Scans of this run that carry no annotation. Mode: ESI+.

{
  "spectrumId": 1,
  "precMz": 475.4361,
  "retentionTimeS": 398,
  "msms": [[299.143,150],[311.226,160],[327.178,159],[329.190,349],[351.171,362],[369.200,395],[381.214,238],[387.145,673],[421.214,211],[429.285,332],[439.228,663],[440.224,181],[457.233,1000],[458.252,336]]
}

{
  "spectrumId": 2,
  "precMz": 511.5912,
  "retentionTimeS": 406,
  "msms": [[385.156,236],[387.233,186],[403.160,445],[411.199,268],[413.197,531],[443.149,1000],[466.245,163],[476.228,449],[483.244,177],[492.080,241],[492.330,193],[493.149,493],[494.204,536],[495.145,276]]
}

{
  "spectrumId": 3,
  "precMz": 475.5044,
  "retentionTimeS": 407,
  "msms": [[302.152,251],[329.128,172],[367.143,175],[369.183,177],[387.140,124],[421.312,129],[439.248,310],[440.202,222],[441.192,161],[443.206,146],[456.220,563],[457.242,1000],[458.187,851],[459.293,266]]
}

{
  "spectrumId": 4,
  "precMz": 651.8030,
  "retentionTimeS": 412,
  "msms": [[256.048,43],[278.148,33],[344.154,29],[358.172,67],[386.173,38],[494.101,31],[553.258,52],[587.237,49],[597.222,76],[615.233,355],[616.234,114],[633.239,1000],[634.234,486],[635.219,104]]
}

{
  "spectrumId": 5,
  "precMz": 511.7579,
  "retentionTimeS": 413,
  "msms": [[372.187,116],[376.229,192],[394.213,223],[403.211,129],[414.190,139],[430.211,149],[458.195,301],[474.234,115],[476.168,457],[477.174,163],[492.174,209],[493.050,135],[494.164,1000],[495.178,218]]
}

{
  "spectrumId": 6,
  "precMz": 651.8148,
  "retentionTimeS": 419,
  "msms": [[553.291,180],[571.286,275],[572.270,146],[589.254,155],[591.194,177],[597.295,108],[609.268,145],[614.179,105],[615.225,333],[616.162,232],[617.247,126],[633.237,1000],[634.208,537],[635.214,365]]
}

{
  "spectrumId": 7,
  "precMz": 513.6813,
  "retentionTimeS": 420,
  "msms": [[317.130,209],[387.186,1000],[388.182,260],[443.146,93],[455.190,56],[460.214,59],[476.190,145],[477.248,52],[478.280,128],[479.169,51],[494.180,192],[495.250,99],[496.228,661],[497.214,170]]
}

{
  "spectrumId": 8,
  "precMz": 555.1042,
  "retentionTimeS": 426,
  "msms": [[374.219,216],[392.176,479],[393.255,165],[394.136,113],[410.160,1000],[410.291,160],[411.191,480],[436.251,130],[493.195,192],[511.214,518],[512.203,148],[517.184,120],[518.227,121],[536.217,334]]
}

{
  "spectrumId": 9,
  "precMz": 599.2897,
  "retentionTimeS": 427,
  "msms": [[423.126,171],[511.288,160],[518.220,158],[520.075,191],[526.002,152],[535.132,235],[552.112,203],[555.278,398],[562.179,148],[563.088,176],[563.231,160],[580.205,545],[581.262,1000],[582.222,475]]
}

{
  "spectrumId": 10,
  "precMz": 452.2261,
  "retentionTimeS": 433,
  "msms": [[252.125,157],[253.105,74],[356.172,72],[364.201,79],[374.184,131],[396.194,97],[398.181,176],[414.155,91],[416.184,607],[417.148,80],[432.214,180],[433.189,96],[434.166,1000],[435.188,286]]
}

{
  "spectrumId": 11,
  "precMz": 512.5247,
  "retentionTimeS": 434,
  "msms": [[258.145,103],[358.218,130],[387.177,1000],[388.207,300],[394.167,152],[412.211,159],[414.197,117],[422.182,140],[430.233,122],[440.191,160],[458.238,160],[476.218,252],[494.234,712],[495.195,204]]
}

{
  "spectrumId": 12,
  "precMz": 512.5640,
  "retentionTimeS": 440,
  "msms": [[387.213,130],[412.247,152],[430.228,140],[431.233,55],[432.080,65],[458.232,104],[460.249,60],[468.201,70],[476.188,428],[477.200,109],[478.224,125],[494.205,1000],[495.200,226],[496.203,244]]
}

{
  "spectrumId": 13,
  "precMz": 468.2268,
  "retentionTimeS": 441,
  "msms": [[258.109,140],[268.154,108],[318.178,144],[336.135,92],[386.189,254],[390.195,133],[396.176,296],[397.254,87],[404.190,149],[414.177,780],[415.198,258],[432.179,1000],[433.141,304],[450.202,472]]
}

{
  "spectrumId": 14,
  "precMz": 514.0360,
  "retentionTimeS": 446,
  "msms": [[364.223,16],[416.328,14],[442.238,65],[443.279,26],[460.229,162],[461.224,72],[478.249,415],[479.242,153],[494.254,22],[496.237,1000],[497.203,238]]
}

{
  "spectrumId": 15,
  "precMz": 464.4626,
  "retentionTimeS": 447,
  "msms": [[268.128,66],[280.097,85],[346.217,71],[374.240,115],[386.216,66],[392.207,401],[393.185,138],[410.162,96],[412.148,90],[428.209,334],[429.154,115],[446.200,1000],[447.217,292],[448.211,351]]
}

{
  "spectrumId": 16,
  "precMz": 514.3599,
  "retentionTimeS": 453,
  "msms": [[295.173,25],[387.225,24],[416.221,336],[442.224,65],[460.242,180],[461.231,93],[477.267,29],[478.239,396],[479.222,167],[494.187,37],[495.250,73],[496.210,1000],[497.196,270],[498.172,28]]
}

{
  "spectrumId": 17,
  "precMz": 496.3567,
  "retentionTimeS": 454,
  "msms": [[358.203,418],[359.232,161],[376.225,469],[377.228,156],[394.232,518],[395.206,151],[396.239,100],[424.220,159],[442.231,488],[443.208,224],[460.219,930],[461.212,231],[478.229,1000],[479.212,252]]
}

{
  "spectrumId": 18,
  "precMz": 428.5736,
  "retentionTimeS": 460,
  "msms": [[120.107,15],[203.169,18],[244.108,24],[356.227,21],[357.130,16],[364.232,26],[374.200,250],[375.254,106],[392.208,911],[393.179,235],[394.176,38],[410.207,1000],[411.229,227],[412.199,25]]
}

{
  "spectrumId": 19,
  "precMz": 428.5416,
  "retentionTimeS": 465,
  "msms": [[298.126,90],[316.125,21],[356.187,17],[357.171,20],[364.208,37],[374.189,226],[375.198,85],[382.167,24],[391.255,62],[392.220,884],[393.195,315],[409.243,54],[410.208,1000],[411.196,264]]
}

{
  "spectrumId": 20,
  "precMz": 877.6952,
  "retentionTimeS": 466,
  "msms": [[448.243,102],[450.170,1000],[451.168,175],[518.145,85],[520.086,50],[636.483,44],[834.450,76],[840.192,41],[851.467,47],[857.327,114],[858.227,99],[859.414,53],[860.362,48],[862.500,40]]
}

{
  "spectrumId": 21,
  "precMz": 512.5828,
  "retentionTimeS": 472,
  "msms": [[358.229,179],[376.229,325],[394.226,886],[395.229,255],[396.212,211],[412.209,192],[414.225,235],[430.236,224],[432.184,208],[440.223,285],[458.214,279],[476.249,405],[494.195,1000],[495.163,264]]
}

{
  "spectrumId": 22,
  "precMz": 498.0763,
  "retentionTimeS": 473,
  "msms": [[240.149,116],[426.243,100],[427.264,58],[442.219,58],[444.209,204],[445.229,60],[460.229,242],[461.191,99],[462.234,588],[463.221,167],[478.256,509],[479.228,237],[480.219,1000],[481.221,235]]
}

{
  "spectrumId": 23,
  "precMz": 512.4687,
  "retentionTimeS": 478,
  "msms": [[394.220,303],[396.215,134],[410.211,120],[412.239,154],[414.226,107],[422.217,121],[430.258,194],[440.174,283],[458.173,246],[476.227,601],[477.261,175],[478.245,107],[494.209,1000],[495.190,230]]
}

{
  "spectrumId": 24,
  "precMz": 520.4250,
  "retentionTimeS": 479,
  "msms": [[238.089,501],[239.109,123],[347.221,182],[348.159,299],[373.219,153],[393.143,96],[411.178,94],[474.183,106],[484.302,192],[485.207,101],[486.185,105],[501.246,513],[502.225,1000],[503.180,429]]
}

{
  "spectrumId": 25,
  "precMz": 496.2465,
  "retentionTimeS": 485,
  "msms": [[240.160,74],[300.149,23],[346.174,19],[364.211,52],[414.259,29],[416.309,55],[424.259,61],[434.206,19],[442.222,203],[443.253,94],[460.231,585],[461.209,203],[478.221,1000],[479.183,224]]
}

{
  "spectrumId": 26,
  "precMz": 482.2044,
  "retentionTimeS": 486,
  "msms": [[318.135,73],[336.184,96],[384.212,78],[400.156,80],[410.178,299],[411.237,120],[428.195,656],[429.211,223],[444.237,140],[446.174,1000],[447.195,365],[462.245,219],[464.208,635],[465.211,267]]
}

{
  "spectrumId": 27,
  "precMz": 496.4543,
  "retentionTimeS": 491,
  "msms": [[364.167,47],[424.273,52],[432.237,62],[434.247,49],[441.189,52],[442.244,269],[443.206,98],[444.172,61],[460.244,579],[461.200,237],[462.221,108],[478.191,1000],[479.230,346],[480.216,163]]
}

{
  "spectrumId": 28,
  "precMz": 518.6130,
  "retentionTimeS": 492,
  "msms": [[238.068,624],[239.102,78],[371.185,160],[391.113,53],[409.172,76],[426.171,80],[456.209,73],[474.267,157],[482.198,249],[483.256,61],[490.235,54],[500.207,1000],[501.236,373],[502.201,142]]
}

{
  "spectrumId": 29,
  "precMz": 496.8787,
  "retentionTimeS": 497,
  "msms": [[264.142,30],[278.168,51],[342.159,45],[398.246,53],[408.220,239],[426.216,352],[442.290,30],[443.158,25],[444.236,355],[452.283,30],[460.282,73],[462.245,1000],[478.214,86],[480.222,481]]
}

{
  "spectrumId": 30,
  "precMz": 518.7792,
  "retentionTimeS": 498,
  "msms": [[238.047,80],[273.064,47],[393.201,300],[396.181,62],[411.189,923],[412.221,92],[416.197,242],[417.211,133],[429.221,50],[484.201,272],[487.188,111],[500.231,169],[502.201,1000],[503.241,164]]
}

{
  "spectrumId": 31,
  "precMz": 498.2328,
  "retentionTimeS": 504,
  "msms": [[264.079,20],[398.271,27],[408.233,120],[409.210,35],[426.226,209],[427.204,88],[444.254,355],[445.253,114],[452.230,23],[462.237,1000],[463.239,278],[478.291,24],[480.214,404],[481.209,110]]
}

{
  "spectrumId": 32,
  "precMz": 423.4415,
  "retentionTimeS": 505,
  "msms": [[263.167,108],[264.053,234],[265.130,128],[292.897,227],[297.158,125],[306.990,119],[332.234,125],[356.305,127],[368.973,125],[387.226,194],[404.051,209],[405.216,1000],[406.232,162],[412.678,141]]
}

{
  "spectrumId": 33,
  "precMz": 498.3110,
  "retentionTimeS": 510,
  "msms": [[278.096,22],[398.202,28],[408.224,163],[409.235,62],[426.249,226],[427.250,82],[444.252,422],[445.213,166],[462.220,1000],[463.240,245],[478.243,24],[479.260,33],[480.209,439],[481.235,120]]
}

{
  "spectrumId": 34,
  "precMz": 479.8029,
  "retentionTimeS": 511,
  "msms": [[264.113,65],[344.227,87],[398.249,266],[408.269,97],[416.262,108],[426.212,288],[427.199,87],[442.197,99],[444.226,908],[445.241,231],[460.168,370],[461.216,135],[462.225,1000],[463.257,314]]
}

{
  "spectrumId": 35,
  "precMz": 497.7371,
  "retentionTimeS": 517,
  "msms": [[294.103,90],[346.235,128],[424.247,301],[425.195,108],[426.171,122],[442.221,612],[443.196,181],[444.212,131],[460.200,1000],[461.230,270],[462.234,519],[478.227,645],[479.175,298],[480.204,210]]
}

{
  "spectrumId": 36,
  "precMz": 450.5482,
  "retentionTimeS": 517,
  "msms": [[264.162,54],[267.117,45],[360.125,88],[361.164,54],[378.198,203],[379.176,67],[386.224,101],[396.198,139],[397.216,82],[404.232,51],[414.187,426],[415.207,137],[432.232,1000],[433.202,261]]
}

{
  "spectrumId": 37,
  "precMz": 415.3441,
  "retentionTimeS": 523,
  "msms": [[119.085,1000],[120.099,105],[127.022,67],[133.047,211],[227.023,31],[247.019,68],[251.070,37],[259.010,34],[277.036,132],[279.181,68],[295.068,289],[296.029,36],[397.133,231],[397.968,30]]
}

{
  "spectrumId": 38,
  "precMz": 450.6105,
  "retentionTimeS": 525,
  "msms": [[264.111,35],[268.191,43],[378.226,37],[386.203,34],[387.236,25],[396.209,163],[397.230,70],[404.212,37],[414.220,459],[415.253,129],[416.192,28],[432.215,1000],[433.224,317],[434.204,50]]
}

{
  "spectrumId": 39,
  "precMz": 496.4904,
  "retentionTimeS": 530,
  "msms": [[296.255,162],[346.214,221],[360.196,131],[406.278,171],[414.210,229],[424.189,664],[425.191,158],[442.177,858],[443.255,391],[460.190,1000],[461.231,516],[462.274,119],[478.227,879],[479.210,177]]
}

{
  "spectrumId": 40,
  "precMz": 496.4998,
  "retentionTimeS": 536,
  "msms": [[264.168,91],[346.209,157],[347.224,91],[398.228,156],[406.141,85],[416.243,102],[424.230,611],[425.229,205],[442.192,759],[443.222,233],[460.216,1000],[461.193,242],[478.205,632],[479.210,143]]
}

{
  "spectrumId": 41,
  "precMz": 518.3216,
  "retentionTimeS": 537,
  "msms": [[391.149,101],[394.151,23],[409.155,744],[410.144,184],[411.238,22],[426.178,72],[427.180,63],[482.226,68],[483.306,38],[485.188,114],[486.201,38],[500.202,1000],[501.183,269],[502.147,39]]
}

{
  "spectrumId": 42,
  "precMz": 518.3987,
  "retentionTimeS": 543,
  "msms": [[391.140,72],[409.177,840],[410.189,234],[426.228,81],[427.148,48],[438.215,31],[454.222,45],[456.167,38],[457.224,39],[482.172,81],[485.203,118],[500.208,1000],[501.204,335],[502.192,53]]
}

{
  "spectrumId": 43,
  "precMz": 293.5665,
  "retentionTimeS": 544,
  "msms": [[109.116,303],[137.059,920],[147.130,88],[159.083,64],[165.137,496],[169.100,61],[173.134,98],[191.075,86],[215.134,75],[229.122,69],[239.155,147],[257.129,183],[275.137,1000],[276.150,155]]
}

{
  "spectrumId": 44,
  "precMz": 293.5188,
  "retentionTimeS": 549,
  "msms": [[109.117,371],[137.051,913],[159.109,65],[161.161,67],[163.117,89],[165.094,512],[173.157,77],[183.084,72],[191.114,73],[215.140,126],[239.162,132],[257.192,199],[275.140,1000],[276.214,137]]
}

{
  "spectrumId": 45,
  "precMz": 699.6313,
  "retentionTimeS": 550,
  "msms": [[340.164,119],[342.189,154],[425.367,145],[453.283,129],[473.300,221],[542.354,164],[581.459,114],[586.338,567],[587.281,121],[654.386,406],[671.422,425],[672.461,188],[681.400,1000],[682.407,486]]
}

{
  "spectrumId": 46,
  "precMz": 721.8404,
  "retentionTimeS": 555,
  "msms": [[447.319,113],[576.299,100],[580.330,264],[581.337,121],[607.356,131],[675.384,96],[677.417,165],[693.467,1000],[694.456,503],[695.473,132],[702.336,138],[703.395,615],[704.386,339],[705.407,103]]
}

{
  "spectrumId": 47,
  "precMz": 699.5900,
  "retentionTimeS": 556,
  "msms": [[340.189,138],[342.200,127],[453.324,135],[473.291,164],[541.297,177],[586.275,471],[587.304,181],[654.413,347],[671.426,335],[672.420,146],[679.329,213],[680.238,168],[681.425,1000],[682.380,363]]
}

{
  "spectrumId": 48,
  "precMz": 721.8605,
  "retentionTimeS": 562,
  "msms": [[447.306,71],[493.232,52],[576.337,139],[580.367,231],[581.332,69],[586.329,53],[607.368,69],[608.317,51],[636.415,47],[677.452,85],[693.432,1000],[694.448,383],[703.420,348],[704.392,113]]
}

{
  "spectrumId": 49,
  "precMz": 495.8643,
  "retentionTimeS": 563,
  "msms": [[346.180,248],[396.224,247],[398.190,325],[414.235,262],[424.188,511],[440.195,463],[442.235,582],[458.191,755],[459.178,229],[460.254,999],[461.159,248],[476.266,651],[478.159,1000],[479.198,221]]
}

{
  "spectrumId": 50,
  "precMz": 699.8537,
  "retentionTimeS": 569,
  "msms": [[340.263,109],[342.194,206],[425.320,112],[453.335,166],[473.270,140],[541.347,156],[586.331,539],[587.302,197],[654.390,272],[655.470,171],[671.466,563],[672.421,179],[681.435,1000],[682.414,416]]
}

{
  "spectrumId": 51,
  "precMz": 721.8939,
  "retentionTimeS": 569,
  "msms": [[447.318,88],[467.319,85],[576.422,116],[580.346,262],[581.350,137],[608.295,101],[636.314,51],[677.434,129],[693.449,1000],[694.446,372],[695.401,67],[703.410,453],[704.402,205],[705.434,46]]
}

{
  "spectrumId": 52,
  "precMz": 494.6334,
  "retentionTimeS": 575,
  "msms": [[344.170,220],[396.275,225],[398.216,608],[399.192,228],[422.173,334],[424.226,467],[440.199,609],[441.231,253],[442.215,637],[458.209,1000],[459.235,302],[460.213,734],[476.185,875],[478.186,348]]
}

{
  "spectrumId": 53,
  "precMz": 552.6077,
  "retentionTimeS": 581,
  "msms": [[326.200,121],[394.327,100],[411.294,273],[425.322,91],[439.276,1000],[440.267,182],[453.297,391],[454.268,102],[467.298,125],[507.313,616],[508.316,216],[524.337,753],[525.349,169],[534.338,152]]
}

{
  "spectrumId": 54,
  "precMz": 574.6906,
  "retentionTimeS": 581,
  "msms": [[320.205,54],[376.192,49],[433.285,317],[434.273,92],[443.310,32],[447.350,82],[448.246,34],[460.231,73],[489.216,27],[546.353,1000],[547.294,152],[547.451,31],[548.352,29],[556.279,27]]
}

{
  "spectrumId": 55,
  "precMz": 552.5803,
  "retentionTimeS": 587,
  "msms": [[326.240,244],[394.214,218],[411.299,365],[425.303,151],[439.258,1000],[440.271,282],[453.270,387],[507.346,616],[508.326,167],[524.351,687],[525.410,159],[533.234,240],[534.255,341],[535.240,139]]
}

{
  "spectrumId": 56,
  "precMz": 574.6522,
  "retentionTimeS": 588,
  "msms": [[348.192,39],[433.297,348],[434.284,93],[443.227,35],[446.188,47],[447.343,83],[460.424,44],[461.346,30],[546.369,1000],[547.366,281],[548.386,69],[556.356,101],[557.283,73],[558.125,49]]
}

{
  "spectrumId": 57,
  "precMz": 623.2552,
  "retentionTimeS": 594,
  "msms": [[299.084,34],[349.136,236],[419.197,141],[423.143,35],[424.212,32],[469.117,105],[551.184,28],[569.157,29],[577.298,24],[603.131,31],[604.206,78],[605.211,42],[606.302,28],[621.339,1000]]
}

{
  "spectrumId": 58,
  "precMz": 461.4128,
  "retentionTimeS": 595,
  "msms": [[255.129,395],[256.143,29],[304.104,88],[305.101,1000],[306.079,174],[307.058,34],[378.147,11],[385.228,12],[400.366,11],[444.190,27],[445.160,73],[453.678,17]]
}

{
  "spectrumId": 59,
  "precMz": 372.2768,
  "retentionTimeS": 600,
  "msms": [[114.090,66],[171.175,46],[201.116,70],[232.194,45],[239.166,102],[241.174,605],[242.148,117],[243.209,261],[244.168,107],[259.145,148],[261.244,43],[337.202,54],[354.224,1000],[355.209,291]]
}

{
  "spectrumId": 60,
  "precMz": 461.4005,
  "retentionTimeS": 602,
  "msms": [[255.113,321],[304.097,104],[305.102,1000],[306.113,113],[370.211,219],[375.232,52],[424.217,75],[426.103,160],[442.264,252],[443.199,207],[444.155,543],[445.239,834],[446.312,53],[453.210,65]]
}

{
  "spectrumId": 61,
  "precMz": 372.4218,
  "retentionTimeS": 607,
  "msms": [[140.072,105],[201.136,102],[205.174,62],[231.198,81],[233.214,63],[241.198,134],[243.146,97],[244.092,60],[259.193,437],[260.175,120],[261.154,292],[344.224,67],[354.187,1000],[355.197,255]]
}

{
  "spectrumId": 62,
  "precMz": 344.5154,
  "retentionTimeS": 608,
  "msms": [[102.091,413],[120.102,1000],[163.165,145],[240.271,535],[241.194,133],[243.059,105],[245.086,107],[247.055,119],[300.327,578],[301.336,298],[305.273,129],[325.191,320],[326.197,250],[327.201,346]]
}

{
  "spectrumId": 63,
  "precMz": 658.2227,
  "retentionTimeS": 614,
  "msms": [[239.099,522],[310.154,325],[311.193,56],[338.149,1000],[339.221,145],[450.819,47],[451.175,376],[452.199,208],[564.204,63],[565.353,48],[569.277,62],[622.338,58],[622.793,49],[648.929,57]]
}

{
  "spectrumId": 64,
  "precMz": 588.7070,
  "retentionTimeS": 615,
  "msms": [[409.308,145],[447.352,480],[448.213,157],[525.985,213],[527.129,498],[553.127,144],[554.309,163],[560.359,1000],[561.367,169],[569.093,150],[569.351,396],[570.344,534],[571.277,584],[572.388,182]]
}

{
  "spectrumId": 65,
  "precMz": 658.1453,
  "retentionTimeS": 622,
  "msms": [[239.092,648],[240.136,97],[310.036,395],[338.121,1000],[339.143,256],[394.104,98],[451.231,708],[452.198,281],[538.819,140],[564.249,135],[638.357,165],[639.308,122],[640.311,338],[641.384,215]]
}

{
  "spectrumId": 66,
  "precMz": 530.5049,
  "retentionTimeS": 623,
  "msms": [[297.979,148],[336.175,111],[354.194,135],[394.211,134],[395.296,113],[411.238,178],[489.074,244],[502.256,119],[508.150,136],[511.316,351],[512.216,1000],[513.211,390],[514.180,128],[515.277,144]]
}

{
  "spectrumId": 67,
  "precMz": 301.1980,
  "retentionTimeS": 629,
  "msms": [[170.801,35],[187.147,55],[199.176,68],[215.150,96],[241.167,94],[243.178,113],[244.147,107],[245.035,1000],[245.999,162],[253.179,61],[255.087,60],[256.179,54],[282.088,120],[290.992,94]]
}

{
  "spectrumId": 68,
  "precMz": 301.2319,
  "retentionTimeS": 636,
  "msms": [[147.106,199],[172.178,215],[187.102,245],[211.053,169],[218.921,219],[241.163,1000],[242.114,273],[245.075,152],[252.988,210],[255.116,296],[271.067,137],[281.117,314],[282.056,240],[283.140,268]]
}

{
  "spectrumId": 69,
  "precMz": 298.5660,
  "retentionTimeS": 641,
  "msms": [[127.084,83],[151.084,85],[152.991,62],[165.053,31],[185.928,118],[187.147,115],[202.083,57],[256.145,30],[261.089,40],[268.256,86],[270.241,54],[279.193,1000],[280.205,259],[281.014,114]]
}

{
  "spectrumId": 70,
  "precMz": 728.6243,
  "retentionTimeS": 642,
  "msms": [[269.100,439],[280.084,143],[282.188,108],[430.149,839],[431.186,162],[543.297,100],[574.332,516],[575.312,151],[596.285,1000],[597.278,318],[614.231,464],[615.262,237],[643.330,154],[709.349,209]]
}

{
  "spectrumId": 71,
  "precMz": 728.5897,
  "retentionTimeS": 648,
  "msms": [[430.218,166],[463.273,243],[479.237,92],[596.261,278],[597.270,92],[601.260,121],[614.304,171],[641.302,1000],[642.289,344],[643.285,250],[708.491,123],[709.369,549],[710.357,236],[711.474,107]]
}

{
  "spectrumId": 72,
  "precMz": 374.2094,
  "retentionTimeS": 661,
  "msms": [[120.076,28],[170.029,58],[175.112,178],[177.145,72],[184.008,58],[200.040,52],[205.173,35],[337.273,31],[346.203,416],[347.215,31],[354.243,37],[355.199,45],[356.184,1000],[357.210,265]]
}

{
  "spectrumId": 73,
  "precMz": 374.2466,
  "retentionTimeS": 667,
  "msms": [[120.100,61],[170.057,48],[175.144,137],[223.098,48],[314.195,57],[326.274,58],[328.246,53],[337.218,59],[346.187,329],[354.228,439],[355.183,148],[356.209,1000],[357.161,143],[371.654,57]]
}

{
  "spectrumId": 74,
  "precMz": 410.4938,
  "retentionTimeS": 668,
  "msms": [[269.142,146],[283.188,119],[321.101,237],[323.174,141],[338.157,707],[339.169,152],[365.268,122],[367.222,147],[381.351,142],[383.327,134],[391.189,264],[391.404,103],[392.159,782],[393.266,1000]]
}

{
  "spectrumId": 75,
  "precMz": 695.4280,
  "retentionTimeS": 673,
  "msms": [[307.134,247],[335.143,386],[393.230,272],[421.214,1000],[422.261,242],[496.210,573],[554.265,200],[563.249,303],[582.223,929],[583.260,287],[609.263,903],[610.215,221],[667.327,230],[693.452,584]]
}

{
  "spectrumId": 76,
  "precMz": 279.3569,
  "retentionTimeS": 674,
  "msms": [[131.036,276],[145.119,355],[149.028,1000],[157.105,751],[159.147,297],[161.002,303],[191.077,277],[195.077,326],[205.144,501],[217.084,292],[220.900,329],[243.145,311],[261.174,976],[263.970,979]]
}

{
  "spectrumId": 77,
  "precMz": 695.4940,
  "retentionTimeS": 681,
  "msms": [[421.186,665],[496.202,249],[555.326,188],[563.211,203],[582.260,686],[597.351,248],[609.202,437],[610.287,258],[647.350,264],[676.291,387],[677.277,1000],[678.367,372],[679.269,281],[693.409,914]]
}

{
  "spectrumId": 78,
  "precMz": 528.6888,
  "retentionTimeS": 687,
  "msms": [[154.065,23],[171.079,32],[255.113,49],[272.211,20],[273.136,177],[384.333,21],[468.945,18],[473.407,21],[483.278,18],[507.035,20],[509.294,61],[510.405,1000],[511.354,596],[512.331,64]]
}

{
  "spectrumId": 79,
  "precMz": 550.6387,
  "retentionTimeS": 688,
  "msms": [[236.059,180],[237.100,59],[238.058,37],[306.083,31],[307.063,33],[439.415,92],[440.430,31],[451.102,59],[461.232,37],[467.225,65],[532.317,46],[533.237,1000],[534.243,184],[535.213,49]]
}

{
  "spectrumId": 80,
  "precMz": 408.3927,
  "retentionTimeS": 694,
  "msms": [[146.017,71],[148.053,48],[178.010,356],[258.052,80],[280.087,44],[347.160,39],[361.184,36],[376.199,1000],[377.184,280],[378.183,149],[381.429,33],[388.115,32],[390.189,42],[391.217,32]]
}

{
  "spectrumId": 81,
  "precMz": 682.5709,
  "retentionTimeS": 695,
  "msms": [[280.155,141],[308.127,237],[336.110,78],[397.186,128],[422.201,311],[497.155,75],[511.283,216],[550.211,138],[568.240,1000],[569.231,302],[570.183,66],[584.226,83],[596.232,306],[654.303,111]]
}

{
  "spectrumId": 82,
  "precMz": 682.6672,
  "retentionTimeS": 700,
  "msms": [[280.140,178],[308.070,190],[397.179,71],[422.184,333],[423.215,64],[497.167,158],[511.255,153],[550.223,153],[568.246,1000],[569.231,331],[596.225,222],[597.238,75],[625.347,93],[654.343,92]]
}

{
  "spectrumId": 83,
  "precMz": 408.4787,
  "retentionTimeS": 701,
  "msms": [[178.013,281],[266.035,85],[267.037,106],[281.071,148],[296.998,82],[345.047,128],[349.235,191],[350.130,152],[363.002,91],[376.209,1000],[377.179,286],[378.203,141],[389.180,132],[391.290,211]]
}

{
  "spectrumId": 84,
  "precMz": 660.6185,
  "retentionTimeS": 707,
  "msms": [[258.137,693],[259.095,105],[336.130,74],[403.212,1000],[404.230,115],[459.195,74],[543.311,63],[561.241,694],[562.222,162],[623.341,67],[625.285,66],[640.427,190],[641.332,259],[642.212,91]]
}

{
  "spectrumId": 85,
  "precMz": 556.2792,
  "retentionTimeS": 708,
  "msms": [[300.126,36],[311.242,11],[511.176,13],[512.220,16],[525.310,19],[536.482,24],[538.342,1000],[539.320,398]]
}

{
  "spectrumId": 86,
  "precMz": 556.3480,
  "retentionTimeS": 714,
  "msms": [[311.343,48],[336.282,61],[371.241,54],[372.146,49],[492.688,58],[511.219,149],[513.290,45],[531.281,44],[533.958,46],[536.471,286],[537.399,175],[537.583,42],[538.361,1000],[539.335,580]]
}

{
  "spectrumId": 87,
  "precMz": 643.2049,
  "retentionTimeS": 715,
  "msms": [[255.211,336],[467.213,502],[481.343,398],[546.435,983],[556.264,645],[597.325,367],[599.241,472],[619.210,462],[623.410,831],[624.163,525],[624.396,907],[625.366,1000],[626.300,840],[627.345,440]]
}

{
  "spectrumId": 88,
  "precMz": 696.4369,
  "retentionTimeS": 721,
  "msms": [[280.092,87],[308.086,100],[422.204,179],[423.169,64],[497.199,65],[511.288,111],[525.228,80],[564.262,133],[581.288,103],[582.276,1000],[583.253,444],[584.165,67],[598.317,70],[610.219,271]]
}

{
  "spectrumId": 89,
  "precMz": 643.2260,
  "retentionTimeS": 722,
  "msms": [[449.192,280],[537.190,213],[546.405,416],[547.175,195],[556.258,619],[564.500,268],[565.410,219],[581.296,287],[599.280,539],[623.342,745],[624.373,985],[625.385,1000],[626.415,334],[641.179,336]]
}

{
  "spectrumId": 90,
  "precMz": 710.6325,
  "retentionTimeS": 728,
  "msms": [[236.026,72],[280.107,183],[322.181,170],[350.139,505],[351.169,115],[436.190,527],[437.211,120],[467.274,138],[498.167,86],[511.200,696],[512.193,259],[596.244,1000],[597.252,408],[598.215,120]]
}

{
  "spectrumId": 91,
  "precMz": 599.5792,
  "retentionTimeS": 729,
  "msms": [[487.294,297],[527.176,210],[552.139,218],[554.574,211],[555.160,1000],[556.281,248],[563.397,203],[575.469,184],[579.348,193],[580.266,454],[580.564,225],[581.341,305],[582.286,325],[583.243,214]]
}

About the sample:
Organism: Fungi
MS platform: amaZon X
Preparation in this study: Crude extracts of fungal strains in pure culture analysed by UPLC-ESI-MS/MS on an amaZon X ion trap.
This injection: setting: root endosphere isolate; material: crude extract of pure fungal culture; method: UPLC-ESI-MS/MS, amaZon X
Dataset: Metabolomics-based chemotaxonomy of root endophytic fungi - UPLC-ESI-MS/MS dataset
